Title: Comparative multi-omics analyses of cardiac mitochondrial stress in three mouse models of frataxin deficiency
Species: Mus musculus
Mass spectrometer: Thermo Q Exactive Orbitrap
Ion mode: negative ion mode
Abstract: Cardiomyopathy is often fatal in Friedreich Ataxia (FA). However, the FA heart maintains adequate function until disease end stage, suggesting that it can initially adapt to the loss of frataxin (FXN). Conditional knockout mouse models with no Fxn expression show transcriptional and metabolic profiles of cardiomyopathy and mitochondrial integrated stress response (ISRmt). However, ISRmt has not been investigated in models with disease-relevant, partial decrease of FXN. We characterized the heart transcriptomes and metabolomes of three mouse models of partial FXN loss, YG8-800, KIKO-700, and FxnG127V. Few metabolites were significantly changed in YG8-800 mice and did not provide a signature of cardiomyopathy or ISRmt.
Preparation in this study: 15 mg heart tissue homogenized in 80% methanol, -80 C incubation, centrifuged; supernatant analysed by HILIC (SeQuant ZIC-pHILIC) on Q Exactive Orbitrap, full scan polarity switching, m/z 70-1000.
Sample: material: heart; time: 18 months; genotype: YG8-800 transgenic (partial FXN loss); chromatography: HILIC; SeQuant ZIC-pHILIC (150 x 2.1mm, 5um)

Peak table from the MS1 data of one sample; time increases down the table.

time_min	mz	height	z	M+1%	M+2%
12.77	194.961	4.3e4	-	-	-
12.77	436.827	3.8e4	-	-	-
12.77	296.983	3.6e4	-	-	-
12.77	804.789	3.3e4	-	-	-
12.77	201.136	2.8e4	-	-	-
12.77	316.868	2.5e4	-	-	-
12.77	238.981	2.2e4	-	-	-
12.80	268.983	2.1e5	-	-	-
12.80	261.038	9.6e4	-	-	-
12.80	124.991	8.3e4	-	-	-
12.80	134.943	6.5e4	-	-	-
12.80	260.125	2.8e4	-	-	-
12.80	347.059	2.5e4	-	-	-
12.82	127.003	7.2e4	-	-	-
12.82	175.025	6.3e4	-	-	-
12.82	576.898	5.6e4	-	-	-
12.82	184.986	5.1e4	-	-	-
12.82	359.015	4.9e4	-	-	-
12.82	112.955	3.5e4	-	-	-
12.82	256.236	2.4e4	-	-	-
12.84	96.944	7.9e4	-	-	-
12.84	519.052	5.8e4	-	-	-
12.84	552.953	5.1e4	-	-	-
12.84	194.873	5.0e4	-	-	-
12.84	405.074	4.0e4	-	-	-
12.84	354.984	2.5e4	-	-	-
12.84	151.061	2.3e4	-	-	-
12.84	191.011	2.3e4	-	-	-
12.86	454.976	2.3e5	-	-	-
12.86	510.859	1.7e5	-	-	-
12.86	574.935	6.8e4	-	-	-
12.86	364.985	4.1e4	-	-	-
12.86	386.973	4.1e4	-	-	-
12.86	289.115	3.9e4	-	-	-
12.86	428.856	3.4e4	-	-	-
12.86	162.956	3.2e4	-	-	-
12.86	139.938	3.0e4	-	-	-
12.86	414.886	2.3e4	-	-	-
12.88	150.001	4.2e4	-	-	-
12.88	330.879	3.3e4	-	-	-
